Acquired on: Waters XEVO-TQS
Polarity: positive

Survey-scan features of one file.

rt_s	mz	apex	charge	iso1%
167	832.562	2.7e7	-	-
168	218.691	6.2e7	-	-
168	287.767	5.4e7	-	-
169	288.279	9.1e7	-	-
169	288.407	8.6e7	-	-
169	288.215	8.6e7	-	-
169	288.471	8.2e7	-	-
169	288.023	8.1e7	-	-
169	288.535	6.7e7	-	-
169	694.628	2.5e7	-	-
170	288.151	9.1e7	-	-
170	288.343	8.8e7	-	-
170	288.087	8.5e7	-	-
170	287.895	8.0e7	-	-
170	287.959	7.7e7	-	-
170	287.831	6.6e7	-	-
170	288.599	4.7e7	-	-
170	287.703	3.4e7	-	-
173	409.525	2.6e7	-	-
174	712.550	2.7e7	-	-
176	734.376	2.7e7	-	-
179	585.173	2.6e7	-	-
179	585.237	2.4e7	-	-
179	585.109	2.4e7	-	-
180	832.242	2.6e7	-	-
182	487.749	2.5e7	-	-
185	513.801	3.0e7	-	-
185	833.074	2.5e7	-	-
190	712.550	2.6e7	-	-
193	715.046	5.1e7	-	-
193	714.598	4.0e7	-	-
193	714.534	3.6e7	-	-
194	733.864	7.1e7	-	-
194	734.120	6.3e7	-	-
194	734.184	5.4e7	-	-
194	734.248	4.7e7	-	-
194	734.312	4.0e7	-	-
194	112.799	3.0e7	-	-
194	112.991	2.9e7	-	-
194	833.138	2.7e7	-	-
195	733.928	7.2e7	-	-
195	733.992	7.2e7	-	-
195	734.056	6.9e7	-	-
195	734.376	3.6e7	-	-
198	760.235	3.2e7	-	-
198	832.690	3.0e7	-	-
198	831.666	3.0e7	-	-
199	112.735	3.0e7	-	-
200	585.109	2.8e7	-	-
201	112.863	2.9e7	-	-
202	759.915	4.0e7	-	-
206	459.775	4.0e7	-	-
206	759.595	3.7e7	-	-
207	759.531	3.6e7	-	-
207	759.339	3.5e7	-	-
207	537.037	3.4e7	-	-
207	536.845	3.3e7	-	-
207	759.467	3.2e7	-	-
208	536.269	5.4e7	-	-
208	758.571	4.3e7	-	-
208	758.443	4.0e7	-	-
208	760.043	3.9e7	-	-
208	759.787	3.9e7	-	-
208	759.979	3.8e7	-	-
208	760.107	3.7e7	-	-
209	536.141	6.5e7	-	-
209	535.885	6.4e7	-	-
209	536.013	6.3e7	-	-
209	715.174	4.6e7	-	-
209	714.662	4.5e7	-	-
209	536.333	4.5e7	-	-
209	536.397	3.8e7	-	-
209	759.851	3.8e7	-	-
209	757.547	3.6e7	-	-
209	715.302	3.6e7	-	-
209	832.178	3.5e7	-	-
209	832.818	3.1e7	-	-
209	832.242	3.1e7	-	-
210	240.202	5.2e7	-	-
210	535.629	4.9e7	-	-
210	612.377	4.1e7	-	-
210	832.114	3.6e7	-	-
210	536.525	3.4e7	-	-
210	537.101	3.2e7	-	-
211	536.077	6.2e7	-	-
211	240.266	5.3e7	-	-
211	535.693	5.2e7	-	-
211	240.010	5.1e7	-	-
211	240.394	5.0e7	-	-
211	239.946	5.0e7	-	-
211	239.882	4.8e7	-	-
211	239.818	4.7e7	-	-
211	759.211	3.9e7	-	-
212	240.074	6.0e7	-	-
212	535.757	5.9e7	-	-
212	240.330	5.4e7	-	-
212	611.481	5.4e7	-	-
212	240.138	5.2e7	-	-
212	831.922	3.7e7	-	-
212	327.330	3.6e7	-	-
212	831.986	3.6e7	-	-
212	609.433	3.4e7	-	-
214	536.205	6.0e7	-	-
214	535.821	5.9e7	-	-
214	240.458	4.2e7	-	-
214	535.565	4.2e7	-	-
214	759.275	3.8e7	-	-
214	759.659	3.7e7	-	-
214	832.050	3.7e7	-	-
214	612.441	3.6e7	-	-
215	535.949	6.0e7	-	-
215	612.313	5.0e7	-	-
216	316.255	5.7e7	-	-
216	758.507	4.1e7	-	-
217	752.298	1.3e8	-	-
217	752.234	1.3e8	-	-
217	752.170	1.3e8	-	-
217	752.106	1.3e8	-	-
217	752.042	1.3e8	-	-
217	751.978	1.3e8	-	-
217	751.914	1.3e8	-	-
217	751.786	1.3e8	-	-
217	751.722	1.3e8	-	-
217	751.658	1.3e8	-	-
217	751.850	1.3e8	-	-
217	487.685	4.1e7	-	-
218	752.746	1.3e8	-	-
218	752.682	1.3e8	-	-
218	752.618	1.3e8	-	-
218	752.554	1.3e8	-	-
218	752.490	1.3e8	-	-
218	752.426	1.3e8	-	-
218	752.362	1.3e8	-	-
218	751.594	1.3e8	-	-
218	751.530	1.3e8	-	-
218	753.258	1.3e8	-	-
218	753.194	1.3e8	-	-
218	752.810	1.3e8	-	-
218	753.130	1.3e8	-	-
218	753.066	1.3e8	-	-
218	753.002	1.3e8	-	-
218	752.938	1.3e8	-	-
218	752.874	1.3e8	-	-
218	753.322	1.3e8	-	-
218	751.466	1.3e8	-	-
218	753.386	1.3e8	-	-
218	751.402	8.7e7	-	-
219	781.677	1.3e8	-	-
219	781.741	1.3e8	-	-
219	781.805	1.3e8	-	-
219	781.933	1.3e8	-	-
219	781.997	1.3e8	-	-
219	782.061	1.3e8	-	-
219	782.125	1.3e8	-	-
219	782.189	1.3e8	-	-
219	782.253	1.3e8	-	-
219	781.869	1.3e8	-	-
219	782.317	1.3e8	-	-
225	714.918	1.3e8	-	-
225	715.046	1.3e8	-	-
226	715.238	1.3e8	-	-
226	715.174	1.3e8	-	-
226	714.662	1.3e8	-	-
226	714.726	1.3e8	-	-
226	714.790	1.3e8	-	-
226	714.854	1.3e8	-	-
226	714.982	1.3e8	-	-
226	715.110	1.3e8	-	-
226	714.598	1.3e8	-	-
226	734.248	3.5e7	-	-
227	715.302	1.3e8	-	-
227	715.366	1.3e8	-	-
227	715.494	1.3e8	-	-
227	715.558	1.3e8	-	-
227	714.470	1.3e8	-	-
227	714.534	1.3e8	-	-
227	202.174	1.2e8	-	-
227	202.110	1.2e8	-	-
227	202.238	1.2e8	-	-
227	201.982	1.2e8	-	-
227	202.046	1.2e8	-	-
227	201.918	1.1e8	-	-
227	202.302	1.1e8	-	-
227	202.366	1.1e8	-	-
227	201.854	1.0e8	-	-
227	202.430	9.7e7	-	-
227	201.790	9.6e7	-	-
227	201.726	8.9e7	-	-
227	202.494	6.6e7	-	-
227	714.342	5.5e7	-	-
227	716.902	4.2e7	-	-
227	203.006	4.0e7	-	-
228	715.430	1.3e8	-	-
228	715.750	1.3e8	-	-
228	715.814	1.3e8	-	-
228	716.006	1.3e8	-	-
228	714.406	1.1e8	-	-
228	226.886	1.0e8	-	-
228	226.822	9.6e7	-	-
228	226.758	9.4e7	-	-
228	226.694	9.3e7	-	-
228	227.014	9.2e7	-	-
228	226.950	9.2e7	-	-
228	227.078	8.8e7	-	-
228	226.630	8.6e7	-	-
228	227.142	8.2e7	-	-
228	226.566	7.7e7	-	-
228	227.206	7.4e7	-	-
228	716.454	6.7e7	-	-
228	226.502	6.7e7	-	-
228	716.710	5.0e7	-	-
228	716.774	4.8e7	-	-
228	158.960	4.7e7	-	-
228	158.896	4.6e7	-	-
228	159.024	4.6e7	-	-
228	242.954	4.4e7	-	-
228	242.890	4.4e7	-	-
228	716.966	4.3e7	-	-
228	242.826	4.2e7	-	-
228	242.762	4.1e7	-	-
228	243.018	4.1e7	-	-
228	717.094	4.0e7	-	-
228	243.082	3.9e7	-	-
228	717.158	3.7e7	-	-
228	242.634	3.5e7	-	-
228	717.222	3.5e7	-	-
230	716.838	4.7e7	-	-
231	715.942	1.3e8	-	-
231	715.814	1.3e8	-	-
231	716.070	1.3e8	-	-
231	715.686	1.3e8	-	-
231	715.622	1.3e8	-	-
231	716.134	1.3e8	-	-
231	716.198	1.3e8	-	-
231	716.262	1.2e8	-	-
231	716.390	8.3e7	-	-
231	716.518	5.8e7	-	-
231	716.646	5.4e7	-	-
231	716.582	5.1e7	-	-
231	717.030	3.9e7	-	-
232	715.878	1.3e8	-	-
232	716.326	1.0e8	-	-
232	734.184	4.1e7	-	-
233	487.685	3.1e7	-	-
234	408.885	2.8e7	-	-
237	240.202	2.7e7	-	-
239	409.141	3.3e7	-	-
240	409.077	3.0e7	-	-
240	409.205	2.8e7	-	-
240	409.397	2.8e7	-	-
242	686.371	2.7e7	-	-
243	831.730	2.7e7	-	-
244	715.110	1.3e8	-	-
244	714.662	1.3e8	-	-
245	715.174	1.3e8	-	-
245	714.726	1.3e8	-	-
245	714.854	1.3e8	-	-
248	738.217	1.3e8	-	-
248	714.598	1.3e8	-	-
248	737.769	1.3e8	-	-
248	738.025	1.3e8	-	-
248	738.089	1.3e8	-	-
248	737.961	1.3e8	-	-
248	737.833	1.3e8	-	-
248	737.641	1.3e8	-	-
248	738.281	1.3e8	-	-
248	737.577	1.2e8	-	-
248	738.409	1.0e8	-	-
248	737.513	9.6e7	-	-
248	738.473	9.3e7	-	-
248	738.537	8.8e7	-	-
248	738.857	8.2e7	-	-
248	738.601	7.9e7	-	-
248	738.985	7.8e7	-	-
248	738.665	7.7e7	-	-
248	739.049	7.7e7	-	-
248	738.921	7.7e7	-	-
248	737.449	7.0e7	-	-
248	739.177	7.0e7	-	-
248	739.305	5.9e7	-	-
248	739.433	4.1e7	-	-
248	739.497	3.5e7	-	-
248	750.954	3.2e7	-	-
248	751.018	3.1e7	-	-
249	738.153	1.3e8	-	-
249	737.705	1.3e8	-	-
249	737.897	1.3e8	-	-
249	738.345	1.2e8	-	-
249	738.793	8.0e7	-	-
249	738.729	7.7e7	-	-
249	739.113	7.5e7	-	-
249	739.241	6.7e7	-	-
249	798.063	5.3e7	-	-
249	739.369	5.1e7	-	-
249	797.999	5.1e7	-	-
249	797.807	4.9e7	-	-
249	797.935	4.9e7	-	-
249	798.127	4.7e7	-	-
249	797.871	4.6e7	-	-
249	798.191	4.4e7	-	-
249	797.743	4.2e7	-	-
252	715.238	1.3e8	-	-
252	714.598	1.3e8	-	-
253	737.065	6.5e7	-	-
253	736.809	6.3e7	-	-
253	737.385	5.3e7	-	-
255	737.001	6.4e7	-	-
255	737.129	6.1e7	-	-
255	736.745	6.1e7	-	-
255	736.553	4.0e7	-	-
256	736.617	5.1e7	-	-
256	737.321	5.0e7	-	-
257	736.937	6.1e7	-	-
257	737.257	5.0e7	-	-
257	751.082	3.3e7	-	-
257	750.890	2.9e7	-	-
259	736.873	6.0e7	-	-
259	737.193	5.8e7	-	-
259	736.680	5.5e7	-	-
265	240.266	2.8e7	-	-
267	535.757	2.7e7	-	-
273	148.268	2.7e7	-	-
273	694.628	2.7e7	-	-
274	148.140	3.0e7	-	-
274	148.012	3.0e7	-	-
274	147.948	3.0e7	-	-
275	536.205	2.6e7	-	-
279	712.550	2.3e7	-	-
282	240.202	2.9e7	-	-
282	832.626	2.6e7	-	-
282	833.202	2.5e7	-	-
282	831.602	2.5e7	-	-
284	694.820	2.4e7	-	-
287	694.692	2.3e7	-	-
289	513.801	2.6e7	-	-
290	535.693	2.3e7	-	-
292	612.377	2.5e7	-	-
292	831.602	2.3e7	-	-
293	715.750	2.2e7	-	-
297	388.208	2.1e7	-	-
299	833.138	2.3e7	-	-
303	734.376	2.5e7	-	-
304	536.269	2.4e7	-	-
306	757.483	2.5e7	-	-
311	760.299	2.5e7	-	-
311	388.336	2.3e7	-	-
312	103.900	1.3e8	-	-
312	103.964	1.3e8	-	-
312	104.028	1.3e8	-	-
312	104.092	1.3e8	-	-
312	104.220	1.3e8	-	-
312	104.156	1.3e8	-	-
313	103.772	1.3e8	-	-
313	103.836	1.3e8	-	-
313	104.284	1.3e8	-	-
314	103.708	1.3e8	-	-
315	103.644	1.3e8	-	-
315	104.348	1.3e8	-	-
316	104.412	1.3e8	-	-
316	104.476	8.2e7	-	-
316	536.269	2.3e7	-	-
317	240.330	2.9e7	-	-
319	103.580	8.3e7	-	-
320	513.801	2.8e7	-	-
320	240.394	2.6e7	-	-
320	303.644	2.3e7	-	-
327	760.299	2.3e7	-	-
328	240.074	2.4e7	-	-
330	409.525	2.8e7	-	-
330	694.692	2.4e7	-	-
330	240.010	2.4e7	-	-
333	612.377	2.3e7	-	-
340	694.628	2.8e7	-	-
343	535.693	2.4e7	-	-
344	515.914	2.3e7	-	-
345	513.801	3.0e7	-	-
346	831.602	2.4e7	-	-
351	240.394	2.5e7	-	-
353	833.138	2.6e7	-	-
353	833.842	2.3e7	-	-
354	535.757	2.7e7	-	-
354	585.237	2.5e7	-	-
356	833.970	2.2e7	-	-
356	686.563	2.2e7	-	-
357	585.109	2.5e7	-	-
357	585.173	2.5e7	-	-
359	388.272	2.4e7	-	-
359	834.034	2.4e7	-	-
361	408.693	2.8e7	-	-
363	833.202	2.1e7	-	-
364	303.644	3.0e7	-	-
365	832.562	2.3e7	-	-
367	833.138	2.5e7	-	-
370	536.269	2.3e7	-	-
371	694.820	2.5e7	-	-
371	832.626	2.4e7	-	-
376	612.377	2.5e7	-	-
378	712.550	2.5e7	-	-
379	734.376	2.5e7	-	-
380	833.906	2.4e7	-	-
